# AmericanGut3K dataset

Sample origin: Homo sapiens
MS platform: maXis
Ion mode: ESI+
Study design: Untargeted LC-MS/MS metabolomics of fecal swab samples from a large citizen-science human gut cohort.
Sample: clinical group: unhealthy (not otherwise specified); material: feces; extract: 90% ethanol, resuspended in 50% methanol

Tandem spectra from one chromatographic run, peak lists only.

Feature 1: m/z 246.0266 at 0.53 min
176.073 999
185.127 999
133.016 958
155.055 897
182.116 856
184.101 856
84.044 836
158.088 815
95.019 774
113.019 713
156.103 673
181.136 673
116.069 632
164.109 632
199.071 632
124.113 591
229.062 591
132.007 530
200.123 530
145.058 510
199.141 510
238.001 510
100.074 489
114.104 489
172.105 489
147.065 469
201.118 469
175.117 449

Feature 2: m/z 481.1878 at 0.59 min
481.190 999
198.031 115
183.939 66
331.225 66
341.237 65
267.035 59
221.003 58
234.070 54
394.163 54
348.979 52
399.273 51
418.115 51
127.083 49
171.123 49
281.097 47
478.292 47
278.107 45
198.079 44
198.952 44
322.243 44
399.118 44
463.184 44
280.102 42
319.181 42
362.068 42
382.061 42
401.113 42
290.080 40

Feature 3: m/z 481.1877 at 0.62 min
481.190 999
361.142 102
166.085 92
353.136 82
217.828 70
296.993 66
362.136 61
205.010 59
386.861 53
203.995 51
352.101 51
459.466 51
183.085 49
294.088 49
368.026 49
479.127 49
368.989 47
418.158 47
434.431 47
304.112 45
313.153 45
286.118 43
201.981 41
210.068 41
292.130 41
359.081 41
381.206 41
443.021 41

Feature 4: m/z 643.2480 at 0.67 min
643.241 999
166.086 170
481.188 144
405.134 116
144.071 106
243.083 98
232.061 95
304.126 93
339.039 93
271.052 82
516.953 80
583.235 75
383.474 72
435.980 70
497.064 70
120.082 67
138.054 67
566.964 67
514.113 64
550.555 64
191.992 62
423.153 62
377.115 59
390.103 59
224.050 57
296.083 57
348.099 54
360.103 54

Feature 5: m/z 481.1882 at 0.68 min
481.189 999
261.094 174
478.142 88
249.081 86
204.121 74
282.919 58
245.166 56
278.069 56
302.128 53
348.099 53
230.064 51
280.116 51
314.998 51
333.282 51
163.072 44
289.073 44
167.090 42
112.085 40
226.035 40
355.137 40
363.075 40
237.012 39
252.008 39
393.208 39
401.893 39
479.091 39
254.141 37
361.145 37

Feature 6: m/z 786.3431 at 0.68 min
622.025 999
221.103 218
203.086 154
143.070 151
623.034 126
166.087 114
393.974 82
558.013 80
540.007 77
113.060 73
477.996 73
786.341 72
624.030 69
621.956 64
441.191 61
320.098 60
325.122 56
201.011 54
245.929 51
97.027 50
360.919 47
580.081 45
98.031 44
413.067 44
120.080 42
155.072 42
162.056 41
224.013 41

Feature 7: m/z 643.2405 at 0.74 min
643.245 999
330.109 205
523.183 149
148.988 131
641.416 131
363.064 128
237.062 120
300.756 113
523.212 106
189.121 103
210.046 99
188.065 96
125.989 92
211.028 89
221.099 89
372.131 89
400.101 89
406.132 89
166.084 85
182.079 85
258.012 85
537.065 85
640.186 85
357.206 81
364.174 81
401.228 81
641.511 81
204.079 78

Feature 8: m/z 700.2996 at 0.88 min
481.187 999
482.199 165
477.173 113
483.199 85
479.065 61
276.076 56
336.113 54
262.129 52
480.191 49
584.689 49
356.104 48
481.098 46
242.097 42
594.806 41
643.467 39
427.502 38
481.342 38
202.104 36
389.061 36
534.106 36
624.128 36
231.079 35
329.996 35
335.033 35
485.082 35
568.178 35
655.062 35
359.049 33

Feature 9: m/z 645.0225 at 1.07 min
643.246 999
259.046 338
426.018 323
217.075 268
430.947 252
481.186 252
295.857 236
304.072 228
549.031 228
303.029 212
462.960 212
356.891 205
463.183 197
612.096 189
510.043 181
297.030 173
423.167 173
483.956 173
642.197 173
428.163 165
489.079 165
519.053 165
305.102 157
359.118 157
495.106 157
275.122 150
488.061 150
550.219 150

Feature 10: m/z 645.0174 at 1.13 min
643.246 999
584.230 230
355.079 189
303.101 184
349.001 172
524.860 166
163.056 155
181.095 149
328.954 149
415.060 144
212.982 138
240.080 138
370.162 132
539.957 132
603.060 126
311.032 121
385.185 121
604.074 121
514.247 115
286.069 109
345.990 109
437.296 109
508.039 109
521.977 109
645.008 109
264.980 103
625.231 103
302.085 98

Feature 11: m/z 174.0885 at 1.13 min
174.089 999
144.081 175
160.040 86
154.078 81
132.099 76
157.978 76
87.043 66
123.114 61
146.090 61
156.013 51
138.999 48

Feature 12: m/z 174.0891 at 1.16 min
174.090 999
116.068 69
109.099 65
86.058 56
97.065 50
156.014 47
87.038 43
129.068 43
102.946 39

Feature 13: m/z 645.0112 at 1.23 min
643.244 999
393.086 299
564.531 211
255.143 204
271.077 204
395.837 204
517.515 197
264.983 190
386.146 190
364.136 183
394.077 183
423.150 183
466.923 170
642.012 170
419.949 156
346.135 150
543.092 150
642.874 150
354.898 143
381.916 143
437.001 143
481.261 143
454.063 136
449.992 129
484.242 129
501.071 129
576.129 122
233.060 115

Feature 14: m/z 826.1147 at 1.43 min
622.028 999
205.097 312
188.072 239
206.100 221
540.014 141
622.994 141
405.137 109
778.424 106
333.930 97
505.931 97
235.039 88
286.965 88
393.977 88
266.946 85
229.921 80
312.888 80
552.540 80
649.862 80
674.044 80
644.238 77
162.088 71
621.919 71
191.026 68
572.146 68
402.181 65
452.067 65
472.129 62
741.120 62

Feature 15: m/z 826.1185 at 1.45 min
622.031 999
623.030 238
188.069 208
205.097 129
247.936 89
624.022 89
331.953 83
249.892 76
255.961 76
494.888 76
433.843 74
475.997 70
268.043 68
359.354 68
621.584 68
636.955 64
602.018 62
510.438 59
244.883 57
383.041 57
745.119 57
747.009 57
227.036 55
441.185 55
458.530 55
499.826 55
189.071 51
245.939 51

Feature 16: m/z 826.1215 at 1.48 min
622.031 999
205.095 184
623.032 172
188.072 117
159.091 73
477.990 58
413.978 57
393.986 54
558.018 49
731.142 44
489.509 42
189.068 41
562.545 41
591.148 41
146.064 39
168.002 38
205.068 36
414.938 35
460.970 35
706.736 33
540.007 32
447.080 31
646.134 31
203.092 30
553.945 30
299.969 29
314.110 29
582.004 29

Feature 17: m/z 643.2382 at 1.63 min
643.244 999
197.012 201
331.101 190
451.056 173
613.513 173
203.087 167
249.293 156
393.098 151
641.504 140
366.058 134
425.157 134
481.192 134
248.085 128
357.073 128
385.111 128
437.134 123
604.015 123
213.046 117
243.087 117
455.968 117
486.194 117
562.000 117
404.122 112
546.394 112
186.963 106
501.988 106
407.766 100
583.027 100

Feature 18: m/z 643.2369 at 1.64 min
643.245 999
423.144 302
602.021 279
640.992 260
523.192 251
625.246 190
303.116 172
186.084 153
330.016 149
242.931 135
269.109 130
563.029 130
164.033 125
331.110 125
394.107 125
407.152 125
296.009 121
512.001 121
249.091 107
373.967 107
421.143 102
482.087 102
521.913 102
524.112 102
264.121 98
407.957 98
479.100 98
557.998 98

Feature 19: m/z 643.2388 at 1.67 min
643.240 999
423.145 265
319.056 128
97.026 104
463.197 104
173.083 88
415.043 88
330.111 85
445.133 85
526.965 85
505.057 82
440.131 79
567.614 79
372.993 76
488.090 76
622.028 76
315.029 73
324.069 73
489.114 73
321.103 67
416.910 67
349.954 64
392.109 64
481.193 64
565.167 64
640.992 64
405.143 61
530.934 61

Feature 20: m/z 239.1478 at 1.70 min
89.059 999
133.086 858
239.144 645
195.130 248
177.108 192
223.094 130
228.949 115
196.925 103
228.028 100
193.131 97
218.932 97
193.961 91
151.055 88
194.990 82
236.979 74
134.090 68
175.125 68
118.075 65
176.107 65
107.046 62
179.986 62
198.956 62
181.073 59
220.964 59
151.091 50
121.012 47

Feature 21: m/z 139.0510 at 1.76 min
139.051 999
126.044 232
135.049 178
91.028 115
113.033 89
100.026 64
124.992 64
115.999 54

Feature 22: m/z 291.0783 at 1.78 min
289.087 999
291.081 800
89.902 145
205.014 134
227.078 128
249.040 111
245.148 105
116.014 102
151.023 100
233.127 97
90.060 94
142.083 91
181.106 88
200.079 88
217.055 85
180.932 83
221.071 83
148.984 80
223.014 80
114.034 77
115.007 74
191.064 74
193.009 74
210.095 74
218.083 74
245.091 74
281.999 74
189.126 71

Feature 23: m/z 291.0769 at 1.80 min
289.090 999
221.074 117
134.092 115
217.078 94
189.125 89
238.054 82
99.975 80
275.108 80
167.074 77
206.128 72
246.056 70
152.979 65
274.039 65
173.068 63
216.200 63
172.095 59
184.136 59
202.104 59
208.042 59
233.087 54
247.107 54
132.100 51
230.056 51
249.051 51
289.022 51
145.084 49
146.025 49
231.085 49

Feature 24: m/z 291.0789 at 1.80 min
289.089 999
291.083 978
275.113 149
146.027 122
249.039 118
198.097 115
265.097 109
245.064 80
120.083 78
86.096 76
116.077 71
125.983 67
85.083 65
118.034 65
177.046 65
288.069 65
267.148 61
271.104 61
283.134 61
143.117 59
241.077 59
282.898 59
125.069 57
221.011 57
273.097 57
289.150 57
160.077 55
189.122 55

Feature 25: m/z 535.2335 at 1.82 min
297.090 999
261.129 198
298.100 102
258.098 49
299.102 44
104.059 42
112.091 42
261.090 41
428.256 41
209.091 40
223.049 40
339.954 40
395.995 40
258.133 34
417.046 34
359.125 32
284.094 31
292.080 31
340.098 31
388.446 31
516.206 29
238.108 28
533.175 28
225.085 27
299.161 27
465.087 27
236.050 26
291.066 24

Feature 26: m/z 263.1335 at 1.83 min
261.128 999
263.136 312

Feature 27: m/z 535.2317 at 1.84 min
297.092 999
261.130 131
298.095 104
291.077 62
269.037 33
297.026 33
394.073 32
498.571 32
413.130 31
446.126 31
111.045 30
207.079 30
312.083 30
177.102 29
292.051 29
421.207 29
498.200 29
290.114 28
315.161 28
440.674 28
221.096 27
299.134 27
342.098 27
295.171 26
374.145 26
473.160 26
282.144 25
410.146 25

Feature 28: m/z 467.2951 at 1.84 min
229.151 999
116.068 206
383.089 111
392.073 106
406.209 93
308.121 90
257.066 85
366.233 85
228.123 80
432.137 80
450.181 80
187.098 77
384.205 77
465.150 77
318.104 75
199.078 72
251.099 72
313.063 72
299.053 70
260.915 67
204.011 65
210.771 65
257.053 65
342.930 62
450.145 62
277.117 59
278.105 59
465.215 59

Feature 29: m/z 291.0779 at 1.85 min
289.087 999
279.054 90
231.080 77
211.037 72
265.096 72
107.052 67
182.078 67
111.046 59
234.124 57
203.084 55
86.097 51
121.066 51
215.110 49
139.053 47
204.014 46
195.050 44
224.124 44
103.050 42
148.084 42
289.166 42
81.030 41
221.079 41
159.028 39
206.963 39
251.076 39
137.056 37
231.053 37
116.072 36

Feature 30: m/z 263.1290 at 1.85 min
261.130 999
